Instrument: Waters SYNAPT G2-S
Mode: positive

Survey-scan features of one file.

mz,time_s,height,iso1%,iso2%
212.034,120,1.0e3,-,-
357.085,120,5.2e2,-,-
152.022,121,1.4e3,-,-
118.122,123,2.4e3,-,-
167.118,123,1.2e3,-,-
170.081,124,8.9e2,-,-
123.091,124,6.8e2,-,-
240.159,124,5.8e2,-,-
156.065,124,5.7e2,-,-
163.112,124,5.3e2,-,-
100.112,124,4.9e2,-,-
287.145,125,1.0e3,-,-
181.122,125,9.5e2,-,-
184.108,125,8.8e2,-,-
301.126,125,6.8e2,-,-
126.077,125,6.7e2,-,-
116.107,125,6.3e2,-,-
221.128,125,5.7e2,-,-
129.102,126,2.0e3,-,-
121.064,126,1.6e3,-,-
309.144,126,1.6e3,-,-
154.072,126,1.3e3,-,-
192.101,126,1.3e3,-,-
371.166,126,7.7e2,-,-
216.101,126,7.2e2,-,-
310.147,126,6.8e2,-,-
253.155,126,6.3e2,-,-
423.175,126,5.4e2,-,-
188.054,126,5.0e2,-,-
124.050,127,2.8e3,-,-
296.064,127,2.1e3,-,-
515.209,127,1.9e3,-,-
280.090,127,1.9e3,-,-
398.252,127,1.1e3,32,-
238.143,127,7.5e2,-,-
240.121,127,7.2e2,-,-
256.116,127,6.9e2,-,-
326.071,127,6.9e2,-,-
267.134,127,6.3e2,-,-
346.081,127,5.6e2,-,-
229.119,127,5.2e2,-,-
300.216,128,2.5e3,-,-
227.139,128,1.8e3,-,-
135.091,128,1.8e3,-,-
246.133,128,1.4e3,-,-
249.069,128,1.1e3,-,-
255.133,128,1.1e3,-,-
135.116,128,7.1e2,-,-
182.081,128,6.8e2,-,-
237.123,128,6.4e2,-,-
150.029,128,5.9e2,-,-
181.072,128,5.7e2,-,-
244.153,128,5.6e2,-,-
208.132,128,5.4e2,-,-
427.171,128,5.2e2,-,-
170.128,128,4.9e2,-,-
760.218,129,2.6e3,-,-
269.074,129,1.9e3,-,-
134.060,129,1.2e3,-,-
335.099,129,1.2e3,-,-
254.019,129,9.9e2,-,-
835.239,129,9.5e2,-,-
330.107,129,8.8e2,-,-
299.054,129,8.4e2,-,-
314.134,129,6.3e2,-,-
165.065,129,5.9e2,-,-
121.101,129,5.1e2,-,-
153.127,129,4.9e2,-,-
179.117,131,2.1e3,-,-
167.056,131,1.7e3,-,-
180.102,131,1.7e3,-,-
319.126,131,1.6e3,-,-
687.199,131,1.2e3,-,-
308.125,131,1.2e3,-,-
536.164,131,1.1e3,-,-
269.993,131,9.0e2,-,-
324.121,131,6.4e2,-,-
195.138,131,6.4e2,-,-
126.022,131,6.1e2,-,-
149.132,131,6.0e2,-,-
310.127,131,6.0e2,-,-
133.076,131,5.8e2,-,-
181.053,131,5.7e2,-,-
149.071,131,5.4e2,-,-
232.028,131,5.2e2,-,-
402.283,131,5.1e2,-,-
490.111,131,5.1e2,-,-
206.151,131,5.0e2,-,-
292.151,132,2.1e3,-,-
125.107,132,1.6e3,-,-
163.042,132,1.0e3,-,-
215.102,132,9.4e2,-,-
334.088,132,7.6e2,-,-
162.112,132,6.0e2,-,-
184.097,132,5.3e2,-,-
270.094,133,2.4e3,-,-
202.107,133,1.4e3,-,-
286.068,133,1.2e3,-,-
268.094,133,1.2e3,-,-
203.035,133,1.0e3,-,-
283.110,133,8.9e2,-,-
262.024,133,8.5e2,-,-
185.129,133,8.3e2,-,-
165.067,133,7.2e2,-,-
147.055,133,7.1e2,-,-
283.076,133,6.2e2,-,-
143.118,133,5.4e2,-,-
242.102,133,5.2e2,-,-
439.171,133,5.1e2,-,-
611.183,134,2.1e3,-,-
298.200,134,1.9e3,27,-
308.148,134,9.8e2,-,-
251.113,134,7.9e2,-,-
325.149,134,7.7e2,-,-
260.185,134,7.5e2,-,-
189.073,134,6.6e2,-,-
194.117,134,6.0e2,-,-
313.070,134,5.3e2,-,-
832.238,135,2.8e3,82,-
264.120,135,2.0e3,-,-
230.138,135,1.6e3,-,-
280.094,135,1.3e3,-,-
194.081,135,1.2e3,-,-
242.139,135,1.0e3,-,-
205.097,135,9.2e2,-,-
100.075,135,8.9e2,-,-
355.069,135,7.6e2,-,-
226.180,135,7.1e2,-,-
164.107,135,7.0e2,-,-
325.151,135,6.6e2,-,-
688.198,135,6.2e2,-,-
142.098,135,6.0e2,-,-
562.257,135,5.9e2,-,-
193.133,135,5.7e2,-,-
835.247,135,5.7e2,-,-
376.220,135,5.6e2,-,-
190.086,135,5.4e2,-,-
328.211,135,5.1e2,-,-
225.122,135,5.0e2,-,-
190.060,136,2.6e3,18,-
283.978,136,2.4e3,-,-
299.952,136,1.9e3,-,-
268.004,136,1.7e3,-,-
270.076,136,1.5e3,-,-
208.070,136,1.5e3,-,-
209.092,136,1.4e3,-,-
761.218,136,1.3e3,-,-
134.026,136,9.5e2,-,-
286.050,136,7.9e2,-,-
245.095,136,7.6e2,-,-
272.095,136,7.5e2,-,-
115.075,136,7.1e2,-,-
238.093,136,6.4e2,-,-
267.079,136,6.3e2,-,-
162.091,136,5.9e2,-,-
196.095,136,5.8e2,-,-
208.062,136,5.6e2,-,-
197.092,136,5.2e2,-,-
257.095,137,2.5e3,19,-
246.022,137,2.1e3,-,-
208.095,137,1.7e3,-,-
187.180,137,1.3e3,-,-
260.081,137,1.1e3,-,-
133.064,137,8.6e2,-,-
137.059,137,8.5e2,-,-
267.133,137,7.3e2,-,-
323.121,137,6.5e2,-,-
485.082,137,6.4e2,-,-
281.093,137,5.9e2,-,-
240.085,137,5.6e2,-,-
447.128,137,5.6e2,-,-
268.035,137,5.3e2,-,-
212.128,137,5.3e2,-,-
276.051,137,5.0e2,-,-
164.071,137,4.9e2,-,-
230.077,138,2.4e3,21,-
834.237,138,2.0e3,55,29
301.139,138,1.6e3,24,-
116.107,138,8.9e2,-,-
105.070,138,8.6e2,-,-
221.081,138,8.1e2,-,-
208.169,138,7.9e2,-,-
209.128,138,7.6e2,-,-
272.099,138,6.9e2,-,-
115.075,138,6.2e2,-,-
214.107,138,5.9e2,-,-
246.050,139,1.4e3,-,-
191.081,139,1.3e3,-,-
136.075,139,9.9e2,-,-
250.144,139,6.9e2,-,-
224.128,139,6.8e2,-,-
305.086,139,5.1e2,-,-
130.086,140,2.4e3,-,-
275.052,140,1.9e3,-,-
232.154,140,1.4e3,-,-
303.130,140,1.3e3,-,-
134.096,140,1.0e3,-,-
281.149,140,8.0e2,-,-
174.055,140,7.8e2,-,-
762.216,140,7.7e2,-,-
149.096,140,6.6e2,-,-
688.201,140,6.5e2,-,-
356.242,140,6.2e2,-,-
242.113,141,9.8e2,-,-
319.104,141,9.6e2,-,-
212.091,141,8.9e2,-,-
218.076,141,5.2e2,-,-
234.050,141,5.0e2,-,-
176.107,141,4.9e2,-,-
289.124,142,1.9e3,-,-
154.086,142,1.1e3,-,-
239.105,142,1.1e3,-,-
138.091,142,9.7e2,-,-
208.064,142,8.7e2,-,-
197.129,142,7.4e2,-,-
238.044,142,7.1e2,-,-
134.070,142,6.6e2,-,-
133.101,142,5.4e2,-,-
123.117,142,5.3e2,-,-
209.153,142,5.2e2,-,-
400.267,142,5.1e2,-,-
269.092,142,5.1e2,-,-
309.048,144,2.1e3,18,-
350.085,144,2.0e3,-,-
122.024,144,1.7e3,-,-
334.111,144,9.4e2,-,-
345.059,144,6.1e2,-,-
355.073,144,6.0e2,-,-
293.154,144,5.9e2,-,-
417.131,144,5.4e2,-,-
182.117,144,5.3e2,-,-
231.112,144,5.2e2,-,-
402.097,144,4.9e2,-,-
293.074,145,2.4e3,19,-
218.138,145,2.0e3,-,-
209.102,145,1.8e3,-,-
250.045,145,1.2e3,-,-
294.109,145,8.0e2,-,-
181.087,145,7.2e2,-,-
365.111,145,5.7e2,-,-
151.112,145,5.3e2,-,-
312.127,145,5.1e2,-,-
240.103,145,5.0e2,-,-
114.102,145,5.0e2,-,-
248.126,146,2.4e3,-,-
305.090,146,1.8e3,-,-
282.110,146,1.8e3,-,-
439.099,146,1.7e3,26,-
137.071,146,1.4e3,-,-
326.195,146,1.1e3,-,-
219.115,146,9.0e2,-,-
329.083,146,7.7e2,-,-
339.094,146,7.5e2,-,-
235.133,146,6.7e2,-,-
345.056,146,6.6e2,-,-
150.091,146,5.7e2,-,-
190.107,146,5.6e2,-,-
293.135,146,5.4e2,-,-
211.107,146,5.3e2,-,-
180.138,146,5.3e2,-,-
294.169,146,5.2e2,-,-
152.056,147,2.7e3,-,-
152.070,147,2.4e3,-,-
233.092,147,2.0e3,-,-
271.047,147,1.7e3,14,-
281.992,147,1.4e3,-,-
278.136,147,1.4e3,-,-
283.128,147,9.9e2,-,-
423.084,147,9.6e2,-,-
281.087,147,9.4e2,-,-
200.091,147,8.8e2,-,-
493.280,147,8.1e2,-,-
308.146,147,8.1e2,-,-
423.125,147,7.8e2,-,-
309.003,147,7.5e2,-,-
280.150,147,6.7e2,-,-
131.087,147,5.7e2,-,-
218.012,147,5.7e2,-,-
244.034,147,5.3e2,-,-
394.148,148,2.4e3,29,-
289.115,148,2.2e3,19,-
202.047,148,1.9e3,-,-
206.078,148,1.3e3,-,-
255.977,148,1.2e3,-,-
218.117,148,1.1e3,-,-
216.062,148,1.0e3,-,-
147.091,148,8.6e2,-,-
167.070,148,7.4e2,-,-
109.101,148,7.2e2,-,-
322.102,148,5.1e2,-,-
240.003,149,1.9e3,-,-
224.029,149,1.8e3,-,-
131.068,149,1.4e3,-,-
298.114,149,1.1e3,-,-
300.144,149,9.9e2,-,-
293.029,149,9.0e2,-,-
158.060,149,8.9e2,-,-
173.165,149,7.7e2,-,-
121.039,149,7.2e2,-,-
315.030,149,6.8e2,-,-
470.132,149,6.1e2,-,-
295.151,149,5.0e2,-,-
326.136,150,1.8e3,-,-
397.069,150,1.4e3,23,-
110.035,150,7.4e2,-,-
403.116,150,5.2e2,-,-
223.094,151,7.7e2,-,-
135.030,151,7.1e2,-,-
179.117,152,1.9e3,-,-
239.139,152,1.4e3,-,-
111.092,152,9.2e2,-,-
283.074,152,8.7e2,-,-
288.180,152,5.1e2,-,-
113.023,153,1.5e3,-,-
125.071,153,1.4e3,-,-
181.033,153,1.2e3,-,-
160.076,153,1.2e3,-,-
178.025,153,1.0e3,-,-
197.007,153,7.2e2,-,-
731.179,153,6.7e2,-,-
497.118,153,5.0e2,-,-
187.072,153,5.0e2,-,-
154.097,154,1.4e3,-,-
112.075,154,7.3e2,-,-
762.215,154,5.4e2,-,-
492.164,156,2.4e3,25,-
791.224,156,2.3e3,51,-
720.715,156,1.6e3,60,-
800.238,156,1.6e3,-,-
712.202,156,1.1e3,28,-
729.230,156,8.7e2,63,-
800.740,156,6.2e2,-,-
650.208,157,1.6e3,-,-
116.046,157,1.4e3,-,-
808.249,157,1.2e3,58,-
802.216,157,5.1e2,-,-
257.030,158,1.0e3,-,-
318.095,158,7.8e2,-,-
186.112,159,6.1e2,-,-
166.086,160,7.4e2,-,-
633.681,160,6.5e2,-,-
335.123,160,6.3e2,-,-
641.694,161,8.9e2,-,-
206.117,161,6.5e2,-,-
190.107,161,5.7e2,-,-
799.737,162,2.1e3,-,-
181.061,162,1.4e3,-,-
721.218,162,7.7e2,-,-
257.046,162,6.7e2,-,-
186.058,162,6.6e2,-,-
234.149,163,2.1e3,-,-
355.049,163,1.1e3,-,-
172.096,163,1.1e3,-,-
186.076,163,9.7e2,-,-
204.069,163,8.9e2,-,-
309.144,163,8.7e2,-,-
192.102,163,7.5e2,-,-
195.113,163,7.1e2,-,-
139.097,163,5.9e2,-,-
160.042,163,5.5e2,-,-
202.097,163,5.3e2,-,-
172.039,164,2.8e3,13,-
297.144,164,2.3e3,28,-
183.068,164,2.2e3,-,-
162.055,164,2.1e3,15,-
185.071,164,1.7e3,-,-
165.058,164,1.6e3,-,-
101.059,164,1.2e3,-,-
255.133,164,9.0e2,-,-
180.065,164,8.1e2,-,-
116.049,164,7.3e2,-,-
119.069,164,6.2e2,-,-
171.085,164,6.2e2,-,-
244.154,165,6.5e2,-,-
151.087,166,2.2e3,-,-
173.165,166,2.2e3,-,-
319.126,166,1.1e3,-,-
156.139,166,6.9e2,-,-
207.112,166,6.6e2,-,-
412.143,166,5.6e2,-,-
205.050,168,2.3e3,-,-
202.047,168,1.8e3,22,-
271.048,168,1.1e3,-,-
223.143,168,7.7e2,-,-
141.052,168,7.7e2,-,-
164.056,168,6.7e2,-,-
221.024,168,6.0e2,-,-
105.033,169,2.4e3,-,-
255.074,169,1.8e3,-,-
397.069,169,1.7e3,25,-
415.100,169,1.5e3,25,-
248.089,169,1.4e3,-,-
240.003,169,1.3e3,-,-
224.029,169,1.3e3,-,-
266.136,169,1.2e3,20,-
226.069,169,9.8e2,-,-
255.976,169,8.0e2,-,-
253.159,169,7.5e2,-,-
226.180,169,7.4e2,-,-
282.110,169,7.1e2,-,-
